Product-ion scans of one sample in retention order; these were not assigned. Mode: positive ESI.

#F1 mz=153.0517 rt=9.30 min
121.048 100
135.063 83
125.088 38
107.130 10
111.073 10
139.113 10
109.106 6
83.111 5
81.103 5
136.062 4
123.078 4
95.122 4
117.113 3

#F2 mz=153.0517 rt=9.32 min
121.043 100
135.054 71
125.097 44
111.105 20
107.095 14
139.042 9
109.059 8
95.129 7
81.074 5
135.858 5
97.135 3
110.059 3
122.974 3

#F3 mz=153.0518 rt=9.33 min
121.037 100
135.076 69
125.082 41
107.113 15
93.080 10
139.056 6
97.111 5
136.123 5
123.124 2
153.048 2

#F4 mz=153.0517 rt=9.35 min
121.051 100
135.074 86
125.059 43
93.053 11
136.126 8
139.064 7
109.107 7
95.105 6
97.102 6
137.979 3
122.074 3
123.090 2

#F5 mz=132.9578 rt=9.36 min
88.997 100
101.050 45
87.061 11
88.099 5
89.977 4
115.136 4
119.154 3
97.018 3

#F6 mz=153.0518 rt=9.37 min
121.066 100
135.084 86
125.114 48
111.108 20
107.100 16
109.113 7
97.082 7
95.125 6
123.054 5
136.085 4
126.032 2

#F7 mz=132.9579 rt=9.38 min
88.993 100
101.035 51
105.079 16
87.049 9
88.077 5
90.082 3
115.058 2

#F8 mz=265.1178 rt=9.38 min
247.208 100
147.125 13
219.147 11
136.153 7
237.066 5
223.080 4
220.172 3

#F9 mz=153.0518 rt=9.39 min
121.076 100
135.074 69
125.073 38
111.101 18
107.089 14
93.075 12
109.145 9
139.110 8
95.118 5
83.031 4
135.990 4
137.077 2
79.097 2
123.055 2

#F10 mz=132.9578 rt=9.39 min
89.016 100
101.000 51
105.099 18
87.070 11
88.057 5
90.110 4
119.013 2
115.138 2

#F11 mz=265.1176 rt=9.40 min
247.294 100
147.117 11
219.121 11
136.114 5
237.030 4
223.053 4
84.097 4
220.139 3

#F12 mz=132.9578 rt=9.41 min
88.989 100
101.066 49
105.075 20
87.070 9
88.050 6
115.125 4
90.049 3
119.061 3
91.043 2

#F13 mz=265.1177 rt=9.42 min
247.272 100
147.162 13
219.147 12
237.114 7
136.156 5
223.102 5
220.165 3

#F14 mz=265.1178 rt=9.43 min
130.081 100
247.263 77
219.101 9
147.111 9
237.045 7
223.031 5
136.127 3
84.097 3
101.139 2
220.142 2
207.200 2
205.018 2

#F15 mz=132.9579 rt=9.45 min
88.984 100
101.005 48
105.104 23
87.094 13
91.123 4
90.112 4
115.132 2
119.040 2

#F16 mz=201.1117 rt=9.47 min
183.097 100
129.065 95
111.082 28
169.058 10
147.094 8
101.120 4
170.995 3
155.084 3
165.112 3
173.140 3
157.079 3
153.072 2

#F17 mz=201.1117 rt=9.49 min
183.116 100
129.099 89
111.109 23
169.069 10
147.169 6
173.102 4
155.151 4
157.057 3
171.044 3
186.207 3
165.090 2

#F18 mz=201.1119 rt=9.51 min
183.083 100
129.042 84
111.079 28
169.040 8
147.076 6
155.040 4
173.135 4
101.086 4
171.006 4
157.087 3
165.162 3
186.113 2
156.140 2

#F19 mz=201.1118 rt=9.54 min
183.077 100
129.072 91
111.075 24
168.972 7
147.087 5
144.148 5
155.009 4
157.006 4
173.073 4
101.070 3
170.982 3
165.094 2

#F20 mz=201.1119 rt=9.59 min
183.076 100
129.079 91
111.096 28
169.087 8
147.034 8
155.031 5
171.025 5
157.078 4
173.050 4
145.144 3
165.045 3
159.180 2
184.141 2
186.192 2

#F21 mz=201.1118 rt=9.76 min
183.108 100
129.048 84
111.048 27
169.031 9
147.066 7
173.135 5
155.105 4
157.082 3
171.082 3
165.083 2

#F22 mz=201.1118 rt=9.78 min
183.083 100
129.099 91
111.077 26
169.036 10
147.079 7
173.059 5
155.057 4
171.029 4
157.070 3
101.089 3
183.947 2
159.079 2

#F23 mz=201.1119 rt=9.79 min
183.106 100
129.088 84
111.110 25
169.079 10
147.084 6
173.137 5
155.166 4
171.022 3
157.048 3
165.190 3

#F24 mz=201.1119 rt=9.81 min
183.115 100
129.088 93
111.098 26
169.032 8
173.027 7
147.101 7
101.104 4
165.105 4
157.056 4
155.072 4
171.049 3
184.117 2
153.197 2

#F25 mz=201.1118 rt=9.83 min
183.105 100
129.086 86
111.090 24
169.023 9
147.096 6
173.081 6
155.088 5
101.101 4
157.041 4
165.138 3
171.124 2
153.107 2

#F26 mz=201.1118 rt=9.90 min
183.098 100
129.081 92
111.063 27
169.005 8
173.134 7
147.078 7
155.027 6
157.031 4
101.094 3
171.074 3
159.189 3
145.079 3

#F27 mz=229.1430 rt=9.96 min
211.125 100
147.096 39
129.104 35
193.134 12
111.073 8
201.026 8
197.033 7
186.076 5
141.108 4
187.170 4
185.028 3
199.207 3
183.079 3
202.086 2

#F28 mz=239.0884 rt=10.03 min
131.106 100
207.020 37
221.125 33
182.136 16
210.976 13
195.100 10
193.037 10
197.099 7
88.125 6
192.029 6
133.063 6
194.154 5
179.085 5
203.140 4
196.036 4
224.089 4
183.067 3
175.015 3
157.152 3
152.107 3
223.200 3
225.110 3
210.127 3
165.100 2
84.089 2
181.163 2
167.093 2
209.139 2

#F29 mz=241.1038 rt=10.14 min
209.074 100
223.183 83
212.926 34
195.015 21
197.012 19
181.181 16
205.147 15
185.228 15
199.164 14
226.146 14
198.141 13
222.170 13
225.174 13
211.071 10
152.003 9
155.188 7
227.068 7
183.097 7
173.207 5
196.157 5
194.184 4
182.137 4
153.077 4
139.128 4
135.150 4
214.063 4
224.149 4
180.189 3
143.163 3
163.180 3
111.144 3
178.171 2
184.104 2
127.123 2
121.133 2
191.165 2

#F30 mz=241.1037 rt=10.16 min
223.109 100
209.071 77
180.064 42
181.056 39
195.022 32
222.070 32
213.040 32
194.081 28
131.113 25
179.055 21
197.003 21
199.077 15
205.096 14
185.114 13
211.104 12
226.136 12
193.130 11
221.129 9
198.142 9
155.113 9
225.108 8
157.152 7
223.858 7
183.071 7
196.049 6
171.103 6
208.198 5
151.980 5
214.093 5
227.102 4
167.175 4
184.029 4
135.119 4
95.110 4
159.051 3
154.059 3

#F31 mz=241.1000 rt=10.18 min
222.133 100
180.072 87
223.113 62
194.102 61
181.064 45
179.078 34
195.067 29
209.094 22
197.053 21
193.113 14
221.057 7
131.147 7
213.172 7
199.071 5
226.237 4
183.156 3
205.121 3
196.099 3
208.068 3
185.192 3
225.098 3
211.153 2
198.049 2

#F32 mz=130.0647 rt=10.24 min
84.085 100
74.050 55
112.116 41
86.995 40
85.072 15
113.133 12
88.052 12
98.081 8
70.086 6
86.118 6
103.104 5
99.121 5
111.092 3
101.080 3

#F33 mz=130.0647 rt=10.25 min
74.085 100
87.010 53
112.105 34
86.075 22
85.090 19
99.050 11
101.032 10
103.086 9
116.111 3
100.120 3
88.959 2

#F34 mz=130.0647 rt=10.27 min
84.085 100
74.084 58
87.003 34
112.111 32
113.112 24
98.089 15
86.096 14
99.137 8
103.067 5
100.011 2
97.113 2
91.102 2

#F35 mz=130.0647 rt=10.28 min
74.090 100
87.017 95
102.139 54
112.131 54
86.100 26
103.060 19
101.113 6
108.998 5

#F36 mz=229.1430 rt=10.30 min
211.136 100
147.054 42
129.101 39
193.136 10
197.059 9
111.081 6
187.129 5
201.110 5
199.124 3
186.141 3
185.115 3
202.102 2
183.053 2

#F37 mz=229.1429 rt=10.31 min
211.136 100
147.096 48
129.103 42
193.117 14
111.087 9
197.191 7
187.133 7
201.113 5
141.151 4
101.131 3
212.024 2

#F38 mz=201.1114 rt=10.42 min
183.063 100
129.096 93
111.112 24
147.049 7
173.100 6
169.053 5
159.085 4
145.156 4
101.128 3
155.131 3
165.162 2
171.075 2
153.110 2
174.138 2

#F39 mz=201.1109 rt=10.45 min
183.095 100
129.047 74
111.079 27
173.097 8
169.171 6
101.084 6
147.064 5
145.027 4
159.103 4
155.060 3
174.121 3
165.128 2
156.986 2

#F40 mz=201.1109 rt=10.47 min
183.120 100
129.069 82
111.088 25
173.184 9
147.091 7
169.160 6
145.184 4
159.169 4
131.169 3
171.028 3
155.043 3
184.154 2
157.145 2

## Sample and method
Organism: Homo sapiens
Acquired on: LTQ Orbitrap Velos (Thermo Scientific)
Sample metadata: material: maternal plasma
Title: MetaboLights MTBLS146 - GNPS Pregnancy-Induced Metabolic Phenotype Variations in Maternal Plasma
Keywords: Homo sapiens
